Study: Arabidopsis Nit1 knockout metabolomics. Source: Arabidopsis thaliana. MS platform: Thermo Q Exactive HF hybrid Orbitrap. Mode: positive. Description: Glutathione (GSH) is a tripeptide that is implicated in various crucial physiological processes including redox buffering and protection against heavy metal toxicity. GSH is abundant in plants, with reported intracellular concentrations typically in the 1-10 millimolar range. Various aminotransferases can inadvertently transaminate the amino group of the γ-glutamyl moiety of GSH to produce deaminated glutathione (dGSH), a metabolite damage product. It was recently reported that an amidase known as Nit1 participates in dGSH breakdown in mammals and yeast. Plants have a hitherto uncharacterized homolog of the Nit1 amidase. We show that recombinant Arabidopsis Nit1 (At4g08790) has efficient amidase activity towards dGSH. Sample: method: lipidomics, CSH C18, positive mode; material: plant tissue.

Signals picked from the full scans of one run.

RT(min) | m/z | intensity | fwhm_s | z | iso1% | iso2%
4.59 | 776.5864 | 8.3e5 | 5 | - | - | -
4.60 | 313.2739 | 4.7e6 | 3 | 1 | 17 | -
4.60 | 233.1535 | 2.3e6 | 3 | - | - | -
4.60 | 782.1632 | 1.5e6 | 3 | - | - | -
4.61 | 573.4879 | 4.1e6 | 3 | 1 | 48 | -
4.61 | 124.9999 | 1.6e6 | 2 | - | - | -
4.62 | 786.5319 | 3.4e6 | 3 | 1 | 46 | -
4.62 | 304.2127 | 2.0e6 | 2 | - | - | -
4.62 | 937.5867 | 2.9e6 | 5 | - | - | -
4.64 | 804.5532 | 3.8e6 | 4 | 1 | 46 | -
4.64 | 826.5960 | 2.9e6 | 4 | 1 | 47 | -
4.64 | 750.5645 | 1.7e6 | 3 | - | - | -
4.64 | 787.5808 | 1.0e6 | 4 | - | - | -
4.64 | 689.4967 | 9.8e5 | 2 | - | - | -
4.64 | 781.5579 | 8.1e5 | 4 | - | - | -
4.64 | 570.5104 | 3.3e6 | 3 | - | - | -
4.64 | 413.8017 | 2.3e6 | 3 | 2 | 43 | -
4.65 | 807.5342 | 7.3e5 | 3 | - | - | -
4.66 | 777.5526 | 3.2e6 | 2 | 1 | 40 | -
4.66 | 198.8917 | 3.0e6 | 3 | - | - | -
4.66 | 184.6290 | 8.3e5 | 3 | - | - | -
4.66 | 153.8719 | 7.2e5 | 2 | - | - | -
4.66 | 184.6337 | 5.0e5 | 2 | - | - | -
4.67 | 822.6106 | 4.6e6 | 3 | 1 | 58 | 21
4.67 | 198.6469 | 3.7e6 | 3 | - | - | -
4.67 | 821.5887 | 2.4e6 | 2 | - | - | -
4.67 | 198.8976 | 1.9e6 | 3 | - | - | -
4.67 | 963.6037 | 1.3e6 | 5 | - | - | -
4.67 | 137.3694 | 1.3e6 | 2 | - | - | -
4.67 | 891.5635 | 1.2e6 | 4 | - | - | -
4.67 | 137.3727 | 9.5e5 | 2 | - | - | -
4.67 | 864.6571 | 9.2e5 | 2 | - | - | -
4.67 | 815.5073 | 7.3e5 | 3 | - | - | -
4.68 | 743.4850 | 1.7e6 | 3 | - | - | -
4.68 | 186.1352 | 1.4e6 | 3 | - | - | -
4.68 | 179.1386 | 8.0e5 | 3 | - | - | -
4.68 | 179.1433 | 5.5e5 | 3 | - | - | -
4.68 | 186.1404 | 8.5e5 | 3 | - | - | -
4.68 | 951.5833 | 6.2e5 | 3 | - | - | -
4.69 | 159.0305 | 7.7e5 | 18 | - | - | -
4.69 | 171.1493 | 5.0e5 | 5 | - | - | -
4.70 | 200.0740 | 6.1e5 | 5 | - | - | -
4.70 | 852.6094 | 4.8e5 | 3 | - | - | -
4.70 | 780.5549 | 1.8e6 | 5 | - | - | -
4.70 | 919.5593 | 1.7e6 | 2 | 1 | 58 | -
4.70 | 792.5660 | 1.6e6 | 2 | 1 | 47 | -
4.70 | 324.2172 | 1.4e6 | 3 | - | - | -
4.70 | 790.5601 | 1.1e6 | 1 | 1 | 42 | -
4.70 | 601.5196 | 8.8e5 | 2 | - | - | -
4.70 | 681.4733 | 7.5e5 | 2 | - | - | -
4.70 | 350.2545 | 7.0e5 | 6 | - | - | -
4.70 | 841.5776 | 6.5e5 | 3 | - | - | -
4.70 | 186.3863 | 6.0e5 | 3 | - | - | -
4.70 | 478.3893 | 4.7e5 | 1 | - | - | -
4.70 | 748.5640 | 4.2e5 | 3 | - | - | -
4.71 | 736.4904 | 2.3e6 | 2 | - | - | -
4.71 | 769.5003 | 1.5e6 | 2 | 1 | 40 | -
4.71 | 920.6305 | 9.9e5 | 2 | - | - | -
4.71 | 864.6186 | 9.1e5 | 2 | 1 | 27 | -
4.71 | 874.6399 | 7.1e5 | 2 | - | - | -
4.71 | 429.3730 | 5.4e5 | 3 | - | - | -
4.71 | 573.4876 | 3.6e6 | 3 | 1 | 39 | -
4.71 | 202.1427 | 7.8e5 | 3 | - | - | -
4.71 | 143.8733 | 6.3e5 | 3 | - | - | -
4.71 | 202.1486 | 4.9e5 | 3 | - | - | -
4.72 | 728.5234 | 4.3e6 | 3 | 1 | 49 | 13
4.72 | 178.6286 | 3.2e6 | 3 | - | - | -
4.72 | 178.8743 | 2.3e6 | 3 | - | - | -
4.72 | 178.8793 | 1.4e6 | 3 | - | - | -
4.72 | 191.1326 | 6.6e5 | 3 | - | - | -
4.72 | 214.1054 | 5.3e5 | 3 | - | - | -
4.72 | 179.1253 | 4.9e5 | 2 | - | - | -
4.73 | 214.0734 | 5.0e5 | 3 | - | - | -
4.74 | 798.5642 | 6.1e5 | 5 | - | - | -
4.74 | 478.4626 | 5.1e5 | 2 | - | - | -
4.75 | 185.1274 | 4.1e6 | 3 | 2 | 13 | -
4.75 | 185.1327 | 2.8e6 | 3 | - | - | -
4.75 | 599.5026 | 2.0e6 | 3 | 1 | 49 | -
4.75 | 185.3782 | 1.9e6 | 3 | - | - | -
4.75 | 185.3834 | 1.2e6 | 3 | - | - | -
4.76 | 569.4360 | 3.8e6 | 3 | 1 | 45 | -
4.76 | 754.5388 | 2.5e6 | 3 | 1 | 45 | -
4.76 | 706.5387 | 2.0e6 | 3 | 1 | 38 | -
4.76 | 854.5754 | 2.0e6 | 3 | 1 | 49 | -
4.76 | 837.5494 | 1.3e6 | 3 | - | - | -
4.76 | 860.6022 | 7.4e5 | 3 | 1 | 58 | -
4.76 | 578.5207 | 1.3e6 | 5 | 1 | 19 | -
4.78 | 641.5147 | 1.3e6 | 3 | 1 | 51 | -
4.78 | 989.6181 | 1.2e6 | 4 | 1 | 62 | -
4.79 | 762.5047 | 3.9e6 | 4 | 1 | 41 | -
4.79 | 461.3631 | 1.2e6 | 3 | 1 | 41 | -
4.79 | 841.5226 | 4.4e5 | 2 | - | - | -
4.79 | 219.0478 | 6.6e5 | 12 | - | - | -
4.80 | 903.5642 | 2.3e6 | 3 | 1 | 56 | 17
4.80 | 236.1678 | 1.7e6 | 12 | - | - | -
4.80 | 923.5160 | 1.4e6 | 3 | 1 | 81 | 42
4.80 | 760.5941 | 1.3e6 | 3 | 1 | 44 | 15
4.80 | 838.5558 | 7.9e5 | 4 | 1 | 48 | -
4.80 | 887.5704 | 5.2e5 | 3 | - | - | -
4.81 | 787.5338 | 4.0e6 | 2 | 1 | 46 | 12
